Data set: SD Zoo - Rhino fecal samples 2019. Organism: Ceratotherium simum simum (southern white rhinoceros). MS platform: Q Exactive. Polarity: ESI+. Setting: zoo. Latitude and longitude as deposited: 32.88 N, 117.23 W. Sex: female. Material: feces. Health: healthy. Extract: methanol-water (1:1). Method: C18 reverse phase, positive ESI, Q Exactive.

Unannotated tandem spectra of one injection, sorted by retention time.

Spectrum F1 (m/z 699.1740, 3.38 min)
peaks = [(249.0433,9.0),(325.0750,38.7),(326.0779,4.1),(343.0855,46.7),(344.0890,4.5),(369.0646,85.9),(370.0681,9.2),(387.0754,100.0),(388.0787,10.5),(410.0912,4.0)]

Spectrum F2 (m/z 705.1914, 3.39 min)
peaks = [(249.0900,2.1),(267.1025,2.4),(295.0986,4.4),(313.0815,2.5),(331.0910,15.8),(355.0779,7.3),(357.0712,3.1),(375.0815,100.0),(376.0840,10.6)]

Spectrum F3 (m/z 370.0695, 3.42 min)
peaks = [(111.1099,15.2),(231.0321,21.9),(249.0433,60.7),(262.7360,14.8),(300.3345,15.1),(325.0748,100.0),(326.0799,33.2),(343.0840,87.8),(344.0892,46.0),(370.0690,54.1)]

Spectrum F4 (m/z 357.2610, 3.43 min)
peaks = [(83.0100,4.4),(100.0048,4.5),(128.9936,5.5),(168.2089,4.9),(216.1230,4.7),(301.2278,4.7),(320.1973,9.5),(321.2006,9.6),(339.0607,28.4),(357.2602,100.0)]

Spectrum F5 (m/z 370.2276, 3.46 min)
peaks = [(98.1156,7.9),(238.1487,8.6),(370.2266,100.0)]

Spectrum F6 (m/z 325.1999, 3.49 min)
peaks = [(67.0545,5.7),(69.0701,5.0),(81.0698,5.5),(93.0699,8.9),(100.0758,7.0),(105.0699,4.4),(163.1113,4.8),(261.1681,6.4),(289.1809,5.7),(325.1979,100.0)]

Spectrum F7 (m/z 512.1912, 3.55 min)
peaks = [(377.1181,3.1),(381.1140,3.2),(395.1267,9.6),(413.1385,7.8),(423.1226,100.0),(424.1252,20.1),(441.1328,22.4),(459.1439,31.3),(460.1482,3.5),(477.1541,6.6)]

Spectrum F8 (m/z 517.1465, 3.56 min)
peaks = [(84.9356,2.0),(91.8633,2.3),(140.0685,2.9),(473.1585,11.6),(517.1464,100.0)]

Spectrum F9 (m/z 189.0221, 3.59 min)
peaks = [(56.9653,100.0),(105.0702,3.1),(119.0856,3.7),(133.1011,4.1),(145.0410,15.4),(147.1166,3.3),(154.0466,10.1),(161.1322,3.9),(171.1163,5.8),(189.0220,3.9)]

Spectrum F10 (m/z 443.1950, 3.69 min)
peaks = [(118.0861,3.1),(160.0966,5.0),(223.0643,2.5),(241.0747,26.3),(259.0854,100.0),(260.0884,5.4),(277.0959,63.9),(278.0989,3.7),(302.1962,6.2),(443.1956,30.2)]

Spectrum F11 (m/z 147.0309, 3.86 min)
peaks = [(91.0543,5.0),(97.0078,4.6),(105.0700,3.0),(119.0492,10.5),(119.0856,4.5),(122.0192,6.3),(123.9645,2.6),(124.0149,100.0),(142.0255,13.9),(147.0309,3.9)]

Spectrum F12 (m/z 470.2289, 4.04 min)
peaks = [(123.0418,6.0),(138.0556,6.5),(282.7878,5.3),(288.1470,8.5),(289.1552,16.2),(345.1449,100.0)]
